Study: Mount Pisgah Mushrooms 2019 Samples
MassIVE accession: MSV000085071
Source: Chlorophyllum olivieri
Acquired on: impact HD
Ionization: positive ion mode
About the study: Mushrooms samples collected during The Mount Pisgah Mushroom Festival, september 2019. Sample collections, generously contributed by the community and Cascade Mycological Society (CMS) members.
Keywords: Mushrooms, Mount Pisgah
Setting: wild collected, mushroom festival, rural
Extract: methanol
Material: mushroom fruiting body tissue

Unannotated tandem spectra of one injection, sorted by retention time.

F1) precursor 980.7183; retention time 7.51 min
382.2057;10000 383.2087;2347 980.7173;1785 384.2191;1615 385.2220;310 284.2246;210

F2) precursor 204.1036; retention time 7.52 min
158.0943;10000 98.0656;4614 102.0262;1860 188.0170;1412 88.0058;895 163.0081;692 84.9985;671 159.0638;594 69.0347;511 74.0227;504 148.0628;504 159.0989;504 116.0816;490 135.9475;468 160.0516;468 145.0530;461

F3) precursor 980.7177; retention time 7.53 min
382.2057;10000 383.2096;2172 384.2183;1592 980.7224;1268 385.2227;254

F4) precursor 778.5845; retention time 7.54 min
184.0525;10000 778.5840;4846 185.0557;407

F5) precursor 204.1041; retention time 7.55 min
158.0940;10000 98.0669;5342 116.0415;1373 163.0087;1166 188.0200;1046 146.0353;974 160.0546;747 189.0223;732 90.0260;718 88.0068;704 159.0678;640 91.0232;498 145.0550;498 162.0799;498 132.0530;469

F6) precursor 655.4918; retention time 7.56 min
655.4921;10000 319.2092;561 375.2444;357 339.2727;198 376.2378;192 303.2180;182 653.4714;158 313.2656;144 589.4812;134 105.0409;133 277.1997;132 340.2831;130 653.3995;124 177.1044;116 179.1269;110 310.2977;104 135.0897;100 352.2511;92

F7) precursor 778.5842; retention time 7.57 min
184.0523;10000 778.5848;7012 185.0561;455 207.9788;229

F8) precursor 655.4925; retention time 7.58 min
655.4924;10000 375.2418;591 319.2137;588 376.2417;119 653.4808;116 320.2163;106 337.2632;99 351.1698;84 176.0407;71 109.0720;68 282.2675;66 599.5471;63 327.3234;60 277.2045;60 299.2944;59 590.4896;58 653.2868;58 353.1933;58

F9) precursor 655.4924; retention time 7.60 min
655.4916;10000 319.2141;1453 375.2427;1081 320.2214;423 337.2639;392 376.2447;302 282.2653;262 653.3470;160 299.2867;157 317.1986;137 107.0568;115 653.4913;106 373.2251;98 281.1222;95 122.0680;88 249.1330;88 105.0414;85 321.2242;85

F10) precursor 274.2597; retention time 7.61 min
274.2601;10000 256.2477;2429 257.2521;898 102.0616;827 88.0434;818 254.2368;704 91.0244;643 230.2295;548 106.0569;534 230.1223;496 105.0393;473 191.0652;416 272.2488;402

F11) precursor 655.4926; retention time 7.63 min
655.4901;10000 319.2115;1476 375.2404;1096 596.5015;879 653.3262;800 295.1357;634 317.1968;532 255.1055;527 588.4973;500 281.1236;476 597.5079;467 320.2161;449 221.0942;435 653.2742;416 376.2415;403 310.2929;384 209.0591;352 371.2870;342

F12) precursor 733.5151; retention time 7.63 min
575.5027;10000 576.5026;3992 637.4813;1163 577.5090;811 263.2229;773 154.9856;672 313.2608;620 95.0562;496 184.0508;404 638.4809;399 239.2225;395 578.5074;369 731.4220;351 337.2638;343 149.1063;339 163.9864;337 731.5433;337 303.2163;331
